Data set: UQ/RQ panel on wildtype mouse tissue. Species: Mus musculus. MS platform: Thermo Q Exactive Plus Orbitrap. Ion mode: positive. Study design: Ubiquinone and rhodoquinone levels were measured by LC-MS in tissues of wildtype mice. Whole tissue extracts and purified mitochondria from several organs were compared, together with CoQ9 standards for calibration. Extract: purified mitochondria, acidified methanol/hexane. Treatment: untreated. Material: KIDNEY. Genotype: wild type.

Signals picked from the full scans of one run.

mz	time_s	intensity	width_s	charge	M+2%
848.463	650	3.6e4	4	-	-
824.439	650	5.5e4	3	-	-
770.564	651	9.3e4	6	-	-
924.740	651	5.8e4	2	-	-
862.610	651	4.3e4	7	-	-
800.546	651	6.5e4	10	-	-
854.557	651	4.7e4	4	1	-
722.488	651	4.3e4	1	-	-
722.504	651	4.0e4	11	-	-
758.851	651	4.0e4	4	-	-
832.254	651	4.8e4	2	-	-
869.543	651	4.3e4	3	1	-
706.532	651	6.6e4	3	-	-
880.604	651	8.6e4	12	-	-
831.558	651	7.5e4	2	-	-
846.558	652	3.8e4	3	-	-
943.500	652	5.2e4	1	-	-
758.676	652	6.7e4	1	-	-
674.512	652	4.8e4	34	-	-
797.520	652	6.8e4	3	-	-
801.553	652	4.0e4	18	-	-
940.463	652	4.2e4	5	-	-
869.546	652	3.6e4	1	-	-
858.491	652	1.1e5	8	-	-
903.588	652	1.0e5	56	-	-
798.540	652	6.3e4	1	-	-
637.517	652	4.0e4	1	-	-
884.518	653	1.0e5	11	-	-
843.452	653	4.3e4	5	-	-
826.564	653	3.8e4	1	-	-
758.671	653	7.1e4	2	-	-
706.545	653	6.0e4	2	-	-
965.477	653	5.5e4	4	-	-
799.681	653	4.6e4	2	-	-
864.449	653	3.6e4	2	-	-
761.215	653	5.4e4	55	-	-
893.510	653	5.4e4	15	1	-
912.575	653	1.3e5	10	-	-
872.710	653	6.0e4	9	-	-
793.718	653	3.6e4	22	-	-
832.254	653	5.0e4	4	-	-
863.566	653	4.9e4	2	-	-
864.429	654	4.6e4	1	-	-
891.463	654	4.0e4	4	-	-
926.535	654	4.2e4	7	-	-
965.481	654	5.6e4	5	-	-
908.490	654	5.5e4	3	-	-
844.466	655	3.6e4	1	-	-
926.527	655	4.5e4	4	-	-
842.439	655	6.0e4	6	-	-
796.578	655	1.5e5	13	1	-
828.541	655	1.4e5	1	-	-
893.505	655	6.0e4	2	-	-
879.564	655	5.0e4	3	-	-
820.454	655	6.4e4	7	-	-
861.529	656	7.4e4	4	-	-
874.465	656	7.3e4	9	-	-
832.459	656	5.2e4	3	-	-
843.453	656	4.8e4	2	-	-
890.449	656	4.4e4	5	-	-
867.456	656	9.8e4	26	-	-
939.457	656	6.1e4	7	1	-
706.532	656	6.0e4	6	-	-
804.446	656	5.1e4	5	-	-
852.572	656	5.2e4	2	-	-
872.459	656	4.7e4	4	-	-
844.451	656	4.6e4	3	-	-
898.481	656	3.7e4	3	1	-
845.542	656	5.8e4	4	-	-
917.462	656	3.9e4	4	1	-
849.467	656	3.9e4	4	-	-
934.546	656	5.2e4	2	-	-
892.481	656	9.3e4	5	-	-
780.443	656	7.8e4	6	-	-
792.711	656	4.6e4	3	-	-
854.562	656	3.9e4	1	-	-
825.452	656	6.7e4	10	-	-
831.433	656	5.3e4	1	-	-
758.853	656	3.8e4	10	-	-
895.506	657	5.8e4	4	-	-
826.469	657	4.2e4	1	-	-
830.448	657	6.3e4	5	-	-
925.512	657	6.2e4	1	-	-
864.455	657	4.8e4	4	-	-
915.437	657	4.8e4	1	-	-
926.537	657	4.3e4	1	-	-
869.443	657	8.7e4	7	1	-
797.588	657	5.1e4	1	-	-
897.495	657	4.1e4	4	-	-
853.560	657	3.7e4	2	-	-
967.483	657	5.8e4	9	1	-
799.439	657	4.8e4	3	-	-
943.486	657	1.3e5	9	1	70
823.456	657	1.3e5	9	-	-
781.444	657	5.1e4	4	-	-
862.489	657	5.1e4	4	-	-
947.483	657	3.7e4	3	-	-
864.440	657	3.6e4	1	-	-
824.454	657	1.5e5	7	-	-
868.455	657	1.3e5	9	-	-
